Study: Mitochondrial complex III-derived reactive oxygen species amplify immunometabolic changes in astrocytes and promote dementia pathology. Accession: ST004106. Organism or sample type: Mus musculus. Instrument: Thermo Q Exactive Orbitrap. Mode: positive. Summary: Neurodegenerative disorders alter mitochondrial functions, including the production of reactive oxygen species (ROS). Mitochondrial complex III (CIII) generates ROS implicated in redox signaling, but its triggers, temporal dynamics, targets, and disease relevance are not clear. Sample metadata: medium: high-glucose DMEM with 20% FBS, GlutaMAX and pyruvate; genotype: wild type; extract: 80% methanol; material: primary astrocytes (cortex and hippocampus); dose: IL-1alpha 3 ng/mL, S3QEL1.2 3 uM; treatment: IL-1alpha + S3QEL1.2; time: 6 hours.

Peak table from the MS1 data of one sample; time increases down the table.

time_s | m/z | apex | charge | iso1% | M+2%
463 | 244.092 | 2.7e5 | 1 | 12 | 21
463 | 266.074 | 2.0e5 | - | - | -
463 | 144.081 | 1.7e5 | - | - | -
463 | 112.050 | 1.6e5 | - | - | -
463 | 376.117 | 1.4e5 | 1 | 32 | -
463 | 184.062 | 8.1e4 | - | - | -
463 | 170.060 | 6.4e4 | - | - | -
463 | 224.112 | 5.7e4 | - | - | -
463 | 282.048 | 4.5e4 | - | - | -
463 | 155.118 | 3.5e4 | - | - | -
463 | 227.078 | 3.2e4 | - | - | -
463 | 312.071 | 3.2e4 | - | - | -
463 | 143.073 | 2.8e4 | - | - | -
464 | 194.022 | 2.9e5 | 1 | 7 | -
464 | 398.099 | 1.9e5 | 1 | 26 | 18
464 | 185.059 | 9.2e4 | - | - | -
464 | 525.168 | 8.6e4 | 1 | 36 | -
464 | 205.105 | 5.2e4 | - | - | -
464 | 436.138 | 5.2e4 | 1 | 40 | -
464 | 270.148 | 5.1e4 | - | - | -
464 | 333.012 | 4.6e4 | - | - | -
464 | 547.150 | 4.5e4 | - | - | -
464 | 580.207 | 4.3e4 | - | - | -
464 | 243.053 | 4.2e4 | - | - | -
464 | 569.131 | 3.9e4 | - | - | -
464 | 420.093 | 3.5e4 | - | - | -
464 | 330.111 | 3.3e4 | - | - | -
464 | 153.050 | 2.9e4 | - | - | -
464 | 365.055 | 2.7e4 | - | - | -
465 | 343.060 | 2.2e5 | 1 | 21 | 25
465 | 273.075 | 2.0e5 | 1 | 15 | 18
465 | 321.078 | 2.0e5 | 1 | 19 | 22
465 | 295.057 | 1.6e5 | 1 | 18 | 17
465 | 254.080 | 7.7e4 | - | - | -
465 | 396.042 | 7.3e4 | 1 | 36 | 29
465 | 316.136 | 7.1e4 | - | - | -
465 | 470.129 | 6.0e4 | - | - | -
465 | 191.085 | 3.8e4 | - | - | -
465 | 492.111 | 3.7e4 | - | - | -
465 | 496.076 | 3.3e4 | - | - | -
466 | 336.033 | 1.7e5 | 1 | 25 | 19
466 | 150.064 | 1.7e5 | - | - | -
466 | 294.154 | 1.6e5 | - | - | -
466 | 270.004 | 8.3e4 | - | - | -
466 | 425.063 | 7.6e4 | - | - | -
466 | 514.093 | 3.9e4 | - | - | -
466 | 441.037 | 3.4e4 | - | - | -
466 | 155.087 | 3.3e4 | - | - | -
466 | 134.031 | 2.8e4 | - | - | -
468 | 150.053 | 1.3e5 | - | - | -
468 | 381.099 | 4.3e4 | - | - | -
468 | 276.025 | 4.2e4 | - | - | -
468 | 478.045 | 3.5e4 | - | - | -
468 | 260.149 | 3.2e4 | - | - | -
468 | 211.103 | 3.1e4 | - | - | -
468 | 234.014 | 2.9e4 | - | - | -
468 | 311.031 | 2.8e4 | - | - | -
469 | 313.055 | 4.4e4 | - | - | -
469 | 418.036 | 3.5e4 | - | - | -
469 | 224.128 | 2.9e4 | - | - | -
470 | 194.117 | 2.7e5 | - | - | -
470 | 165.043 | 6.7e4 | - | - | -
470 | 221.092 | 3.2e4 | - | - | -
472 | 114.055 | 1.8e5 | - | - | -
472 | 357.044 | 2.8e4 | - | - | -
473 | 372.186 | 7.2e4 | - | - | -
474 | 129.102 | 4.1e4 | - | - | -
474 | 244.033 | 3.0e4 | - | - | -
474 | 438.058 | 2.9e4 | - | - | -
475 | 327.067 | 3.2e4 | - | - | -
477 | 282.119 | 3.7e4 | - | - | -
478 | 378.049 | 5.2e4 | - | - | -
478 | 235.004 | 4.5e4 | - | - | -
478 | 367.033 | 4.1e4 | - | - | -
478 | 273.993 | 3.6e4 | - | - | -
479 | 135.003 | 1.6e5 | - | - | -
479 | 195.011 | 1.5e5 | 1 | 11 | 12
479 | 158.118 | 5.6e4 | - | - | -
479 | 366.049 | 5.3e4 | 1 | 28 | -
479 | 324.039 | 3.1e4 | - | - | -
480 | 305.162 | 1.6e5 | 1 | 12 | -
480 | 263.027 | 1.2e5 | 1 | 23 | 16
480 | 307.024 | 1.1e5 | 1 | 23 | -
480 | 359.017 | 6.8e4 | - | - | -
480 | 195.121 | 3.5e4 | - | - | -
480 | 389.015 | 3.3e4 | - | - | -
480 | 339.133 | 3.0e4 | - | - | -
480 | 337.073 | 2.8e4 | - | - | -
482 | 277.014 | 2.8e5 | 1 | 16 | 14
482 | 295.063 | 1.0e5 | 1 | 27 | 27
482 | 253.052 | 8.1e4 | 1 | 28 | 26
482 | 339.052 | 6.5e4 | 1 | 34 | -
482 | 449.036 | 5.0e4 | - | - | -
482 | 314.970 | 4.3e4 | - | - | -
482 | 304.166 | 4.2e4 | - | - | -
482 | 227.087 | 4.1e4 | - | - | -
482 | 166.072 | 3.9e4 | - | - | -
482 | 216.993 | 3.8e4 | - | - | -
482 | 105.074 | 3.7e4 | - | - | -
482 | 362.085 | 3.6e4 | - | - | -
482 | 369.012 | 3.1e4 | - | - | -
482 | 230.087 | 2.9e4 | - | - | -
483 | 243.983 | 9.3e4 | - | - | -
483 | 166.107 | 6.8e4 | - | - | -
483 | 203.006 | 6.5e4 | - | - | -
483 | 164.930 | 4.9e4 | - | - | -
483 | 297.041 | 3.4e4 | - | - | -
484 | 337.023 | 5.4e4 | - | - | -
484 | 262.977 | 4.8e4 | - | - | -
484 | 419.025 | 4.6e4 | 1 | 37 | 41
484 | 182.032 | 4.3e4 | - | - | -
484 | 164.037 | 4.2e4 | - | - | -
484 | 284.959 | 3.3e4 | - | - | -
484 | 316.036 | 3.2e4 | - | - | -
484 | 222.000 | 3.2e4 | - | - | -
485 | 341.031 | 4.3e4 | - | - | -
487 | 157.061 | 5.0e4 | - | - | -
487 | 155.081 | 4.0e4 | - | - | -
488 | 118.081 | 1.3e5 | - | - | -
488 | 228.097 | 5.2e4 | - | - | -
489 | 118.082 | 7.2e4 | - | - | -
489 | 158.081 | 6.0e4 | - | - | -
489 | 334.072 | 4.7e4 | - | - | -
489 | 342.017 | 4.3e4 | - | - | -
489 | 162.112 | 3.2e4 | - | - | -
490 | 74.096 | 4.2e5 | - | - | -
490 | 304.061 | 2.4e5 | 1 | 13 | 13
490 | 386.064 | 4.8e4 | - | - | -
490 | 343.083 | 3.4e4 | - | - | -
490 | 446.073 | 3.1e4 | - | - | -
492 | 364.070 | 7.5e4 | - | - | -
492 | 282.079 | 5.8e4 | - | - | -
492 | 341.104 | 3.5e4 | - | - | -
492 | 184.056 | 2.7e4 | - | - | -
493 | 118.081 | 3.3e5 | - | - | -
493 | 443.122 | 3.9e4 | - | - | -
493 | 187.108 | 3.7e4 | - | - | -
493 | 340.139 | 3.0e4 | - | - | -
493 | 459.083 | 2.8e4 | - | - | -
493 | 298.053 | 2.7e4 | - | - | -
494 | 222.059 | 2.5e5 | - | - | -
494 | 361.119 | 2.0e5 | 1 | 20 | -
494 | 322.109 | 9.4e4 | 1 | 22 | -
494 | 301.041 | 7.9e4 | - | - | -
494 | 244.078 | 7.9e4 | - | - | -
494 | 423.107 | 4.9e4 | - | - | -
494 | 366.099 | 4.8e4 | - | - | -
494 | 320.035 | 4.8e4 | - | - | -
494 | 399.075 | 4.8e4 | - | - | -
494 | 244.053 | 3.7e4 | - | - | -
494 | 560.188 | 3.3e4 | - | - | -
494 | 176.128 | 2.8e4 | - | - | -
494 | 617.246 | 2.7e4 | - | - | -
494 | 244.129 | 2.7e4 | - | - | -
495 | 320.143 | 2.2e5 | 1 | 26 | 15
495 | 396.195 | 1.7e5 | 1 | 30 | -
495 | 260.097 | 1.2e5 | - | - | -
495 | 418.177 | 1.2e5 | 1 | 29 | -
495 | 355.111 | 1.0e5 | - | - | -
495 | 377.093 | 9.5e4 | - | - | -
495 | 116.066 | 8.5e4 | - | - | -
495 | 478.185 | 7.9e4 | 1 | 39 | -
495 | 421.127 | 7.4e4 | - | - | -
495 | 474.214 | 5.4e4 | - | - | -
495 | 270.148 | 4.1e4 | - | - | -
495 | 266.059 | 4.1e4 | - | - | -
495 | 535.243 | 4.0e4 | - | - | -
495 | 301.110 | 3.9e4 | - | - | -
495 | 364.093 | 3.4e4 | - | - | -
495 | 420.143 | 3.2e4 | - | - | -
495 | 250.050 | 3.1e4 | - | - | -
497 | 162.050 | 2.7e5 | 1 | 11 | -
497 | 374.213 | 2.6e5 | 1 | 30 | 15
497 | 298.161 | 2.4e5 | 1 | 18 | -
497 | 200.076 | 1.5e5 | - | - | -
497 | 279.058 | 1.3e5 | - | - | -
497 | 245.149 | 6.0e4 | - | - | -
497 | 375.146 | 5.5e4 | - | - | -
497 | 320.085 | 5.3e4 | - | - | -
497 | 399.145 | 5.1e4 | - | - | -
497 | 136.043 | 4.5e4 | - | - | -
497 | 368.078 | 3.1e4 | - | - | -
497 | 456.203 | 2.8e4 | - | - | -
498 | 156.102 | 2.0e5 | - | - | -
498 | 339.137 | 1.6e5 | - | - | -
498 | 222.108 | 8.5e4 | - | - | -
498 | 96.081 | 8.1e4 | - | - | -
498 | 416.161 | 6.7e4 | - | - | -
498 | 280.099 | 4.0e4 | - | - | -
498 | 164.143 | 3.7e4 | - | - | -
498 | 533.228 | 3.5e4 | - | - | -
498 | 223.059 | 2.8e4 | - | - | -
499 | 204.123 | 2.7e5 | - | - | -
499 | 198.087 | 1.8e5 | - | - | -
499 | 372.197 | 1.7e5 | 1 | 27 | -
499 | 394.179 | 1.6e5 | 1 | 25 | 17
499 | 116.066 | 1.3e5 | - | - | -
499 | 192.074 | 1.2e5 | - | - | -
499 | 168.052 | 1.1e5 | - | - | -
499 | 118.093 | 7.1e4 | - | - | -
499 | 263.135 | 6.5e4 | - | - | -
499 | 118.096 | 6.4e4 | - | - | -
499 | 241.079 | 5.6e4 | - | - | -
499 | 166.048 | 5.3e4 | - | - | -
499 | 224.056 | 3.8e4 | - | - | -
499 | 364.120 | 3.3e4 | - | - | -
499 | 318.127 | 3.2e4 | - | - | -
499 | 385.094 | 2.8e4 | - | - | -
500 | 315.139 | 1.5e5 | 1 | 23 | -
500 | 219.097 | 1.4e5 | - | - | -
500 | 164.092 | 1.3e5 | - | - | -
500 | 160.034 | 8.8e4 | - | - | -
500 | 296.145 | 8.7e4 | - | - | -
500 | 370.182 | 6.1e4 | - | - | -
500 | 392.163 | 5.5e4 | - | - | -
500 | 375.077 | 5.2e4 | - | - | -
500 | 306.080 | 5.0e4 | - | - | -
500 | 171.089 | 4.3e4 | - | - | -
500 | 218.087 | 4.2e4 | - | - | -
500 | 128.143 | 3.7e4 | - | - | -
500 | 353.095 | 3.7e4 | - | - | -
500 | 472.198 | 3.0e4 | - | - | -
500 | 149.023 | 2.8e4 | - | - | -
502 | 337.121 | 6.5e4 | - | - | -
502 | 180.109 | 5.2e4 | - | - | -
502 | 126.128 | 4.1e4 | - | - | -
503 | 175.119 | 2.8e5 | - | - | -
503 | 70.065 | 2.2e5 | - | - | -
503 | 157.097 | 1.5e5 | - | - | -
503 | 160.097 | 8.5e4 | - | - | -
503 | 286.033 | 5.4e4 | - | - | -
503 | 114.558 | 5.0e4 | - | - | -
503 | 284.098 | 4.2e4 | - | - | -
503 | 313.124 | 2.9e4 | - | - | -
504 | 116.066 | 1.8e5 | - | - | -
504 | 261.069 | 1.6e5 | 1 | 13 | 14
504 | 198.061 | 7.6e4 | - | - | -
504 | 116.076 | 6.7e4 | - | - | -
504 | 242.062 | 3.4e4 | - | - | -
504 | 258.082 | 3.3e4 | - | - | -
504 | 210.196 | 3.0e4 | - | - | -
505 | 203.139 | 3.0e5 | 1 | 10 | -
505 | 116.075 | 2.0e5 | - | - | -
505 | 116.067 | 1.3e5 | - | - | -
505 | 359.103 | 5.8e4 | - | - | -
505 | 220.043 | 5.4e4 | - | - | -
505 | 143.081 | 5.1e4 | - | - | -
505 | 302.046 | 4.4e4 | - | - | -
505 | 116.077 | 4.0e4 | - | - | -
505 | 252.082 | 3.7e4 | - | - | -
505 | 147.055 | 3.1e4 | - | - | -
507 | 165.045 | 7.7e4 | - | - | -
507 | 332.106 | 6.3e4 | - | - | -
507 | 329.119 | 5.1e4 | - | - | -
507 | 98.060 | 4.6e4 | - | - | -
507 | 406.143 | 3.5e4 | - | - | -
507 | 308.108 | 3.3e4 | - | - | -
507 | 277.043 | 3.0e4 | - | - | -
508 | 158.092 | 1.2e5 | - | - | -
508 | 328.160 | 6.7e4 | - | - | -
508 | 113.071 | 4.4e4 | - | - | -
508 | 373.083 | 4.2e4 | - | - | -
508 | 310.124 | 3.8e4 | - | - | -
508 | 221.113 | 3.3e4 | - | - | -
508 | 145.097 | 3.1e4 | - | - | -
508 | 86.024 | 3.0e4 | - | - | -
508 | 186.076 | 2.9e4 | - | - | -
509 | 202.056 | 1.1e5 | - | - | -
509 | 204.086 | 7.1e4 | - | - | -
509 | 148.993 | 5.8e4 | - | - | -
509 | 174.014 | 4.1e4 | - | - | -
509 | 243.095 | 3.5e4 | - | - | -
510 | 253.066 | 2.7e5 | 1 | 11 | 13
510 | 141.066 | 2.3e5 | - | - | -
510 | 294.093 | 2.1e5 | 1 | 19 | 13
510 | 235.066 | 1.6e5 | 1 | 11 | 15
510 | 107.967 | 1.0e5 | - | - | -
510 | 316.025 | 7.2e4 | - | - | -
510 | 165.058 | 6.4e4 | - | - | -
510 | 257.048 | 6.2e4 | - | - | -
510 | 165.057 | 5.2e4 | - | - | -
510 | 344.070 | 3.5e4 | - | - | -
510 | 318.999 | 3.2e4 | - | - | -
510 | 258.991 | 3.1e4 | - | - | -
512 | 229.154 | 3.7e5 | 1 | 11 | -
512 | 275.048 | 8.7e4 | - | - | -
512 | 142.035 | 8.3e4 | - | - | -
512 | 294.043 | 6.4e4 | - | - | -
512 | 280.139 | 4.4e4 | - | - | -
513 | 209.052 | 1.7e5 | - | - | -
513 | 182.032 | 4.0e4 | - | - | -
513 | 168.025 | 3.9e4 | - | - | -
514 | 265.051 | 1.9e5 | 1 | 22 | 24
516 | 308.025 | 2.8e4 | - | - | -
517 | 348.038 | 9.4e4 | 1 | 26 | -
517 | 165.045 | 6.7e4 | - | - | -
517 | 224.042 | 6.1e4 | - | - | -
517 | 199.041 | 4.6e4 | - | - | -
517 | 206.067 | 3.8e4 | - | - | -
518 | 288.030 | 5.3e4 | - | - | -
518 | 312.111 | 4.3e4 | - | - | -
519 | 247.004 | 3.2e5 | 1 | 13 | 14
519 | 329.006 | 8.7e4 | - | - | -
519 | 389.015 | 4.4e4 | - | - | -
519 | 262.977 | 3.6e4 | - | - | -
521 | 196.004 | 3.9e5 | - | - | -
521 | 223.041 | 2.8e5 | - | - | -
521 | 263.027 | 1.8e5 | 1 | 15 | 12
521 | 224.088 | 1.6e5 | - | - | -
521 | 197.001 | 1.4e5 | - | - | -
521 | 243.983 | 1.0e5 | - | - | -
521 | 309.041 | 9.0e4 | - | - | -
521 | 240.027 | 9.0e4 | - | - | -
521 | 306.028 | 9.0e4 | - | - | -
521 | 203.006 | 8.9e4 | - | - | -
521 | 225.038 | 7.7e4 | - | - | -
521 | 311.020 | 7.1e4 | 1 | 31 | 37
521 | 202.994 | 6.4e4 | - | - | -
521 | 350.018 | 6.1e4 | - | - | -
521 | 225.021 | 6.0e4 | - | - | -
521 | 175.001 | 5.9e4 | - | - | -
521 | 267.031 | 5.6e4 | - | - | -
521 | 222.000 | 4.4e4 | - | - | -
521 | 199.999 | 4.1e4 | - | - | -
521 | 242.023 | 4.0e4 | - | - | -
521 | 139.086 | 3.8e4 | - | - | -
521 | 244.033 | 3.4e4 | - | - | -
521 | 284.959 | 3.4e4 | - | - | -
521 | 313.000 | 3.2e4 | - | - | -
521 | 157.974 | 3.1e4 | - | - | -
521 | 432.008 | 3.0e4 | - | - | -
521 | 350.036 | 2.9e4 | - | - | -
521 | 308.007 | 2.8e4 | - | - | -
522 | 137.071 | 8.4e4 | - | - | -
523 | 189.123 | 1.3e5 | - | - | -
523 | 100.039 | 4.2e4 | - | - | -
523 | 152.082 | 3.7e4 | - | - | -
525 | 155.045 | 5.7e4 | - | - | -
526 | 189.087 | 3.4e5 | 1 | 9 | -
526 | 182.048 | 3.3e5 | 1 | 6 | -
526 | 146.081 | 1.6e5 | - | - | -
526 | 369.213 | 1.1e5 | - | - | -
526 | 260.197 | 9.4e4 | - | - | -
526 | 163.109 | 7.0e4 | - | - | -
526 | 172.060 | 5.5e4 | - | - | -
526 | 84.057 | 2.8e4 | - | - | -
526 | 247.054 | 2.8e4 | - | - | -
527 | 211.069 | 1.8e5 | - | - | -
527 | 122.096 | 9.8e4 | - | - | -
527 | 427.054 | 4.9e4 | - | - | -
527 | 367.046 | 4.3e4 | - | - | -
528 | 151.086 | 5.2e4 | - | - | -
528 | 322.998 | 3.6e4 | - | - | -
528 | 236.038 | 3.6e4 | - | - | -
530 | 134.081 | 1.6e5 | - | - | -
530 | 368.056 | 6.9e4 | - | - | -
530 | 257.124 | 4.8e4 | - | - | -
530 | 184.094 | 4.5e4 | - | - | -
530 | 287.040 | 4.4e4 | - | - | -
530 | 467.119 | 3.1e4 | - | - | -
530 | 384.080 | 2.8e4 | - | - | -
531 | 119.049 | 3.1e5 | - | - | -
531 | 285.043 | 2.6e5 | - | - | -
531 | 342.043 | 1.2e5 | - | - | -
531 | 123.040 | 4.8e4 | - | - | -
531 | 161.071 | 2.9e4 | - | - | -
532 | 327.079 | 2.1e5 | - | - | -
532 | 104.094 | 5.7e4 | - | - | -
532 | 388.057 | 5.0e4 | - | - | -
532 | 147.117 | 4.6e4 | - | - | -
532 | 266.062 | 3.0e4 | - | - | -
532 | 390.036 | 2.8e4 | - | - | -
534 | 226.045 | 3.1e5 | 1 | 10 | -
534 | 116.143 | 4.7e4 | - | - | -
534 | 224.111 | 3.4e4 | - | - | -
534 | 91.054 | 3.2e4 | - | - | -
534 | 329.077 | 2.9e4 | - | - | -
535 | 243.183 | 3.3e5 | - | - | -
535 | 221.185 | 2.5e5 | 1 | 12 | -
535 | 245.180 | 9.4e4 | - | - | -
535 | 182.092 | 6.7e4 | - | - | -
535 | 109.076 | 4.1e4 | - | - | -
536 | 105.104 | 3.9e5 | - | - | -
536 | 118.065 | 2.3e5 | - | - | -
536 | 148.114 | 2.0e5 | - | - | -
536 | 217.154 | 1.8e5 | - | - | -
536 | 94.045 | 1.6e5 | - | - | -
536 | 270.202 | 1.3e5 | - | - | -
536 | 466.117 | 1.1e5 | - | - | -
536 | 207.206 | 9.4e4 | - | - | -
536 | 181.014 | 8.9e4 | - | - | -
536 | 240.027 | 8.3e4 | - | - | -
536 | 406.095 | 6.9e4 | - | - | -
536 | 158.096 | 6.6e4 | - | - | -
536 | 202.994 | 5.6e4 | - | - | -
536 | 286.044 | 5.4e4 | - | - | -
536 | 343.054 | 5.1e4 | - | - | -
536 | 148.060 | 4.9e4 | - | - | -
536 | 137.059 | 4.8e4 | - | - | -
536 | 114.558 | 4.5e4 | - | - | -
